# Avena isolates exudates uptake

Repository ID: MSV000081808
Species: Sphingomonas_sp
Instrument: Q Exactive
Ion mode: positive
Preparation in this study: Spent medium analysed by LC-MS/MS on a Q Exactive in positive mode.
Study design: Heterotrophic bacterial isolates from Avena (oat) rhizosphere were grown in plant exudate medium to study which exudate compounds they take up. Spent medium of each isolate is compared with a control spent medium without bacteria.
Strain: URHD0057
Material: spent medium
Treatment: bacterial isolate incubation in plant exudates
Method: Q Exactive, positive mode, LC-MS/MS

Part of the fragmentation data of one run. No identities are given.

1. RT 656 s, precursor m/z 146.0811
top: m/z 146.0817
high: m/z 82.0661; 100.0765; 128.0712
low: m/z 55.0554; 72.0818; 83.0694; 86.0609; 123.9650

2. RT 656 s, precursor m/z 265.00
top: m/z 241.9883
high: m/z 223.9775
mid: m/z 256.0040
low: m/z 71.8784; 104.9936

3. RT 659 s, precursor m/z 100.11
top: m/z 59.0615; 83.0865
mid: m/z 55.0554; 56.9658; 100.1130
low: m/z 58.0300; 60.0455; 71.9529; 72.0454; 82.0662

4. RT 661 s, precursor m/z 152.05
top: m/z 152.0479
mid: m/z 58.0662; 59.0741
low: m/z 63.0695; 89.0909; 106.1174; 134.0603

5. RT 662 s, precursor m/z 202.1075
top: m/z 142.0869; 202.1079
low: m/z 102.0922; 108.0587; 157.0500; 174.0552; 177.9817

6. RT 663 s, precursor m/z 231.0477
top: m/z 231.0482
high: m/z 213.0372
low: m/z 147.1935; 203.1906; 225.1093

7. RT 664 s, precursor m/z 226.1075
top: m/z 60.0455
mid: m/z 226.1087
low: m/z 72.0453; 90.0559; 91.9782; 107.0497; 114.9621; 138.1377; 167.2154; 184.1014; 192.8519; 208.0974

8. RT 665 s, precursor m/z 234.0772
top: m/z 144.9935; 234.0776
mid: m/z 112.0740; 174.0769
low: m/z 88.0227; 124.0196

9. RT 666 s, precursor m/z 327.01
top: m/z 98.9850
high: m/z 174.9928
mid: m/z 251.0008
low: m/z 67.0365; 72.9005; 197.2234; 241.2368; 308.1524; 312.1832; 313.9469

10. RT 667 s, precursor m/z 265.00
top: m/z 241.9882; 265.0040
high: m/z 223.9773
mid: m/z 256.0041
low: m/z 95.9985; 126.0850; 139.9319

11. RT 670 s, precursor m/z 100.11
top: m/z 59.0615; 83.0864
mid: m/z 55.0554; 56.9659; 71.9529; 100.1128
low: m/z 58.0298; 60.0455; 72.0818; 83.0504; 84.0901

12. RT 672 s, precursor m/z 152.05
top: m/z 152.0478
mid: m/z 58.0663; 59.0741
low: m/z 83.0438; 134.0601

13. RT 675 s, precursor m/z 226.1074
top: m/z 60.0455
high: m/z 226.1087
mid: m/z 90.0559; 114.9616
low: m/z 90.0505; 130.0509

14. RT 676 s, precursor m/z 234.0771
top: m/z 144.9936; 234.0777
mid: m/z 112.0740
low: m/z 88.0223; 174.0768

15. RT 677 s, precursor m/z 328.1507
top: m/z 328.1515
high: m/z 227.1034
mid: m/z 98.9850; 114.0556; 174.9929
low: m/z 176.9902; 183.1134; 185.0932; 210.1245; 228.1068; 238.1197; 251.0014; 252.9978; 282.1465; 286.1408

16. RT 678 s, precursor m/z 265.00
top: m/z 241.9883
high: m/z 223.9778
mid: m/z 256.0043
low: m/z 56.9764; 239.0665; 245.2762; 248.7849

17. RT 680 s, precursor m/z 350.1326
top: m/z 350.1334
high: m/z 278.1122
mid: m/z 234.1223; 249.0858; 322.1390
low: m/z 78.8812; 109.0438; 136.0373; 165.0642; 193.0431; 248.1029; 266.1127; 278.0828; 279.1149; 280.1484; 316.8874

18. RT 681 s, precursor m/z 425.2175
top: m/z 425.2184
high: m/z 343.1907; 371.1862; 389.1966
mid: m/z 191.1437; 307.1710; 325.1796; 361.2020; 407.2058
low: m/z 63.9735; 192.1105; 219.1387; 273.8729

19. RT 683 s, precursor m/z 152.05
top: m/z 152.0478
mid: m/z 58.0662; 59.0741
low: m/z 124.0751; 134.0607

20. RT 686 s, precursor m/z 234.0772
top: m/z 144.9936; 234.0779
mid: m/z 112.0740
low: m/z 163.0042

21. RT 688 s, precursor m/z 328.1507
top: m/z 328.1512
high: m/z 227.1032
mid: m/z 98.9849; 196.0723
low: m/z 114.0557; 174.9931; 176.9901; 183.1137; 185.0929; 210.1248; 228.1069; 238.1200; 282.1459; 286.1410

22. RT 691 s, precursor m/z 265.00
top: m/z 241.9883
high: m/z 223.9780; 256.0036
low: m/z 120.9789; 167.0024

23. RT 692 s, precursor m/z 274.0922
top: m/z 130.0504; 238.0721
high: m/z 97.0292; 226.0715; 256.0822
mid: m/z 142.0503; 192.0660; 274.0935
low: m/z 84.0452; 109.0291; 114.0559; 127.0393; 180.0645; 213.9497; 229.9886; 234.0774; 239.0749

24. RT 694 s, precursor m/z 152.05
top: m/z 152.0477
mid: m/z 58.0661; 59.0740
low: m/z 134.0604

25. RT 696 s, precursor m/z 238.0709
top: m/z 238.0716
high: m/z 109.0291; 192.0663
mid: m/z 154.0504; 164.0706
low: m/z 84.0452; 89.0606; 91.0552; 97.0291; 181.1877; 202.0518; 210.0754; 212.8669

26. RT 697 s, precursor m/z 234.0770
top: m/z 144.9935; 234.0776
mid: m/z 112.0739

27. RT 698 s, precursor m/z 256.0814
top: m/z 97.0292
mid: m/z 60.0454; 130.0501; 142.0503; 226.0711; 238.0713; 256.0826
low: m/z 98.0328; 114.0557; 127.0396; 180.0658; 192.0674; 211.1119

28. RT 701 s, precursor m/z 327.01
top: m/z 98.9850
high: m/z 174.9929
mid: m/z 251.0007
low: m/z 50.0035; 97.9393; 196.0726; 233.1248; 267.1480

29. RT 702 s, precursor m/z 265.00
top: m/z 241.9878
high: m/z 223.9772
mid: m/z 256.0044
low: m/z 78.8944; 105.1392; 131.0689; 196.9672; 196.9852; 219.0650; 254.0253

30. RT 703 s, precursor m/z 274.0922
top: m/z 130.0503; 238.0715
high: m/z 97.0293; 226.0717; 256.0828
mid: m/z 142.0507
low: m/z 84.0453; 107.1100; 109.0299; 192.0666; 201.8028; 234.0773; 239.0737; 274.0931

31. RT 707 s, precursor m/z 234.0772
top: m/z 144.9935; 234.0776
mid: m/z 112.0740
low: m/z 88.0222

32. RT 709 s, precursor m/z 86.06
top: m/z 69.0345
high: m/z 86.0609
low: m/z 53.0033; 68.0505; 70.0379

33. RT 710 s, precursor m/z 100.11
top: m/z 59.0615
high: m/z 83.0864
mid: m/z 55.0554; 56.9658; 100.1131
low: m/z 58.0299; 58.0663; 60.0453; 71.9529; 72.0818

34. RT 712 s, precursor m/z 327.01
top: m/z 98.9849
high: m/z 174.9926
mid: m/z 251.0005
low: m/z 186.9148; 193.7737; 224.9328; 267.0634; 310.0139

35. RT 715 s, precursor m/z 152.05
top: m/z 152.0476
mid: m/z 58.0662; 59.0741
low: m/z 52.9010; 58.9302; 76.9940; 78.0461; 109.9409

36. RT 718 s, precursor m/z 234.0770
top: m/z 144.9935; 234.0779
mid: m/z 112.0741
low: m/z 145.9954; 152.0593; 184.0865; 212.8795

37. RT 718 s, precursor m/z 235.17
top: m/z 235.1701
high: m/z 144.9933
low: m/z 66.0073; 112.0736; 124.0138; 174.1616; 179.1069; 200.0452; 218.1028

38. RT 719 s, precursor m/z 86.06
top: m/z 69.0345
high: m/z 86.0609
low: m/z 53.0033; 68.0505; 70.0378

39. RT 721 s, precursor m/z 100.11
top: m/z 59.0615
high: m/z 83.0865
mid: m/z 55.0554; 56.9660; 100.1131
low: m/z 58.0297; 58.0662; 60.0454; 71.9528; 72.0822; 74.9987; 86.8791; 90.8708

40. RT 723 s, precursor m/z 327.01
top: m/z 98.9849
high: m/z 174.9927
mid: m/z 251.0003
low: m/z 63.9595; 66.9324; 155.0137; 200.0757; 267.0628; 270.0465; 317.2188

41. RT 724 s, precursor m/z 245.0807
top: m/z 160.0286
high: m/z 178.0396
mid: m/z 142.0184; 228.0550
low: m/z 81.9143; 93.8588; 111.8481; 148.0346; 157.9598; 203.0335; 204.7963; 205.0619; 230.2528

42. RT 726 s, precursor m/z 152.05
top: m/z 152.0474
mid: m/z 58.0662; 59.0740
low: m/z 134.0600; 138.0916

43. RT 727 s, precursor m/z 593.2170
top: m/z 593.2182
mid: m/z 429.1482; 447.1620
low: m/z 124.0602; 133.0429; 226.0680; 346.1107; 398.0552; 448.1621

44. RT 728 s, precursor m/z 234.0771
top: m/z 144.9934; 234.0776
mid: m/z 112.0740
low: m/z 108.9588; 120.9666; 170.9794; 179.1071; 212.8658

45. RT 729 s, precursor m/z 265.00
top: m/z 241.9880; 265.0039
high: m/z 223.9774
mid: m/z 256.0040
low: m/z 141.1303; 173.2102; 212.8655; 220.1456

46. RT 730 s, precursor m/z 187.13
top: m/z 88.0224; 187.1270
mid: m/z 83.0865
low: m/z 104.9931; 105.0489; 130.9390; 142.0690

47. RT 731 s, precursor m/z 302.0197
top: m/z 112.1003; 302.0205
mid: m/z 70.0662; 72.9381; 90.9486; 114.9358; 116.9514; 132.9463; 157.0064; 174.0094; 230.0002; 243.0074; 261.0175
low: m/z 71.9304; 99.9489; 101.9644; 117.9594; 125.9617; 130.9669; 159.9695; 186.0459; 258.0299

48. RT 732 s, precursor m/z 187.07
top: m/z 187.0720
high: m/z 88.0225
low: m/z 83.0865; 104.9930; 128.0708; 130.9389; 142.0684; 163.0198; 170.1186

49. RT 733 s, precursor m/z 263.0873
top: m/z 130.0504
mid: m/z 144.0661; 263.0882
low: m/z 102.0557; 104.9932; 131.0542; 217.0831; 235.0933

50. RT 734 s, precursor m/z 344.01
top: m/z 300.0253
high: m/z 112.1003
mid: m/z 302.0199
low: m/z 69.9350; 70.0662; 70.9429; 88.9533; 97.9536; 112.9406; 130.9512; 168.0620; 172.0137; 184.0507; 190.1466; 228.0038; 241.0114; 259.0233; 301.0282; 303.0229

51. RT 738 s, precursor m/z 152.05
top: m/z 152.0476
mid: m/z 58.0662; 59.0740
low: m/z 51.9192; 65.9865; 114.8589; 134.0605; 149.0862

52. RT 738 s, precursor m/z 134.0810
top: m/z 98.0608
high: m/z 116.0712; 134.0815
mid: m/z 56.0505; 70.0661; 71.0501; 99.0448
low: m/z 55.0189; 55.0553; 74.0609; 88.0763; 117.0553

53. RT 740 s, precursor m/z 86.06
top: m/z 69.0345; 86.0609
low: m/z 53.0033; 58.0663; 68.0504; 70.0378

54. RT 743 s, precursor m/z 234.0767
top: m/z 144.9934; 234.0778
mid: m/z 102.0557; 112.0739; 118.0616
low: m/z 132.0662; 160.0611; 168.0671; 189.0881

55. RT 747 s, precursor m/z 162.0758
top: m/z 102.0557
high: m/z 162.0767
mid: m/z 105.0343
low: m/z 84.0454; 97.0292; 125.1422; 127.0396; 144.0659

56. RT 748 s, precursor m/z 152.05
top: m/z 152.0478
mid: m/z 58.0662; 59.0740
low: m/z 52.9999; 124.0762

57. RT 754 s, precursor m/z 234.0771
top: m/z 144.9935; 234.0778
mid: m/z 112.0740
low: m/z 88.0226; 163.0035

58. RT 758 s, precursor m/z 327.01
top: m/z 98.9850
high: m/z 174.9926
mid: m/z 251.0015
low: m/z 83.9384; 93.0312; 222.7590; 231.9305

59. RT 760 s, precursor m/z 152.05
top: m/z 152.0478
mid: m/z 58.0663; 59.0741
low: m/z 54.9789; 80.0724; 89.0607; 127.9605; 134.0602

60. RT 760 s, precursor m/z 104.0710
top: m/z 87.0450
high: m/z 86.0610
mid: m/z 69.0346; 104.0714
low: m/z 58.0662; 68.0505; 70.0662

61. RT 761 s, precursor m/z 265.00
top: m/z 241.9881
high: m/z 223.9775
mid: m/z 248.1138; 256.0037
low: m/z 73.9639; 127.8343; 130.0501; 131.0543; 148.0636; 212.8666; 250.0328

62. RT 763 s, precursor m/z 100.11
top: m/z 59.0615
high: m/z 83.0865
mid: m/z 55.0554; 56.9659; 71.9528; 100.1128
low: m/z 58.0300; 58.0663

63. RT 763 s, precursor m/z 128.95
top: m/z 62.9828
high: m/z 83.0503
mid: m/z 51.9835; 55.0555; 83.0614; 91.9689
